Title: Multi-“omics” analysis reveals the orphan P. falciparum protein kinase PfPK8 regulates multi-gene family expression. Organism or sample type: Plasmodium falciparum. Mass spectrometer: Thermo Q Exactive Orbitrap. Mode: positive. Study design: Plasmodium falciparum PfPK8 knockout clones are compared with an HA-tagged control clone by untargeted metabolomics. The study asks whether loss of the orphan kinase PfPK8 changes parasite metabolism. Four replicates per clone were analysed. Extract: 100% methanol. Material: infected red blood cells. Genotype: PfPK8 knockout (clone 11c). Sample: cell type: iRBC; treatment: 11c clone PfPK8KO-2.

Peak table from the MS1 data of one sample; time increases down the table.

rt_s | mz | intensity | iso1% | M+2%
489 | 311.143 | 1.6e5 | - | -
489 | 848.768 | 1.0e5 | - | -
490 | 874.783 | 1.8e5 | - | -
491 | 461.832 | 1.2e5 | - | -
491 | 134.081 | 1.1e5 | - | -
492 | 791.561 | 2.1e5 | - | -
492 | 260.161 | 1.1e5 | - | -
494 | 152.071 | 2.7e5 | - | -
494 | 404.200 | 1.2e5 | - | -
494 | 575.246 | 1.2e5 | - | -
494 | 133.105 | 1.0e5 | - | -
494 | 179.107 | 4.8e5 | - | -
494 | 531.255 | 2.7e5 | 40 | -
494 | 251.070 | 1.8e5 | - | -
494 | 246.170 | 1.4e5 | - | -
494 | 227.128 | 1.3e5 | - | -
494 | 269.194 | 1.2e5 | - | -
494 | 634.540 | 1.1e5 | - | -
494 | 103.955 | 1.0e5 | - | -
495 | 149.023 | 9.3e5 | 10 | -
495 | 100.076 | 8.8e5 | - | -
495 | 171.113 | 7.7e5 | 14 | -
495 | 418.201 | 4.4e5 | - | -
495 | 340.243 | 4.0e5 | - | -
495 | 340.225 | 3.6e5 | - | -
495 | 340.315 | 2.9e5 | 42 | -
495 | 882.606 | 2.8e5 | - | -
495 | 200.201 | 2.6e5 | - | -
495 | 227.677 | 2.1e5 | - | -
495 | 279.134 | 1.8e5 | - | -
495 | 453.318 | 1.8e5 | - | -
495 | 332.121 | 1.6e5 | - | -
495 | 206.139 | 1.3e5 | - | -
495 | 111.080 | 1.1e5 | - | -
495 | 276.145 | 1.1e5 | - | -
496 | 134.027 | 1.2e6 | - | -
496 | 146.081 | 6.5e5 | - | -
496 | 403.197 | 5.7e5 | - | -
496 | 166.050 | 5.4e5 | - | -
496 | 104.071 | 5.2e5 | - | -
496 | 223.096 | 4.1e5 | - | -
496 | 188.128 | 2.5e5 | - | -
496 | 133.086 | 2.2e5 | - | -
496 | 115.075 | 1.8e5 | - | -
496 | 453.276 | 1.8e5 | - | -
496 | 127.075 | 1.6e5 | - | -
496 | 97.065 | 1.6e5 | - | -
496 | 233.915 | 1.6e5 | - | -
496 | 113.060 | 1.5e5 | - | -
496 | 157.086 | 1.5e5 | - | -
496 | 419.315 | 1.5e5 | - | -
496 | 104.107 | 1.4e5 | - | -
496 | 183.102 | 1.3e5 | - | -
496 | 274.165 | 1.3e5 | - | -
496 | 141.091 | 1.3e5 | - | -
496 | 200.098 | 1.3e5 | - | -
496 | 898.783 | 1.2e5 | - | -
496 | 173.081 | 1.2e5 | - | -
496 | 177.623 | 1.2e5 | - | -
496 | 187.096 | 1.1e5 | - | -
496 | 783.571 | 1.1e5 | - | -
496 | 339.754 | 1.1e5 | - | -
496 | 217.118 | 1.0e5 | - | -
497 | 177.127 | 4.4e5 | - | -
497 | 130.966 | 3.3e5 | - | -
497 | 235.173 | 2.2e5 | - | -
497 | 212.112 | 2.1e5 | - | -
497 | 162.076 | 1.6e5 | - | -
497 | 114.091 | 1.4e5 | - | -
497 | 132.965 | 1.4e5 | - | -
497 | 318.166 | 1.4e5 | - | -
497 | 129.102 | 1.3e5 | - | -
497 | 148.043 | 1.3e5 | - | -
497 | 246.145 | 1.3e5 | - | -
497 | 186.136 | 1.2e5 | - | -
497 | 238.115 | 1.2e5 | - | -
497 | 101.060 | 1.1e5 | - | -
497 | 136.022 | 1.1e5 | - | -
497 | 312.217 | 1.1e5 | - | -
498 | 384.187 | 4.3e5 | - | -
498 | 251.164 | 2.5e5 | - | -
498 | 153.091 | 1.4e5 | - | -
498 | 315.284 | 1.0e5 | - | -
499 | 340.192 | 1.1e5 | - | -
500 | 119.089 | 1.0e5 | - | -
501 | 257.150 | 1.3e5 | - | -
503 | 340.303 | 5.0e5 | - | -
503 | 453.410 | 2.0e5 | - | -
503 | 261.144 | 1.6e5 | - | -
503 | 227.199 | 1.3e5 | - | -
503 | 211.144 | 1.2e5 | - | -
504 | 234.077 | 1.8e5 | - | -
504 | 148.097 | 1.1e5 | - | -
505 | 667.340 | 1.6e5 | - | -
505 | 356.755 | 1.2e5 | - | -
506 | 336.201 | 1.6e5 | - | -
506 | 163.075 | 1.4e5 | - | -
506 | 262.165 | 1.4e5 | - | -
506 | 216.179 | 1.3e5 | - | -
506 | 340.327 | 1.3e5 | - | -
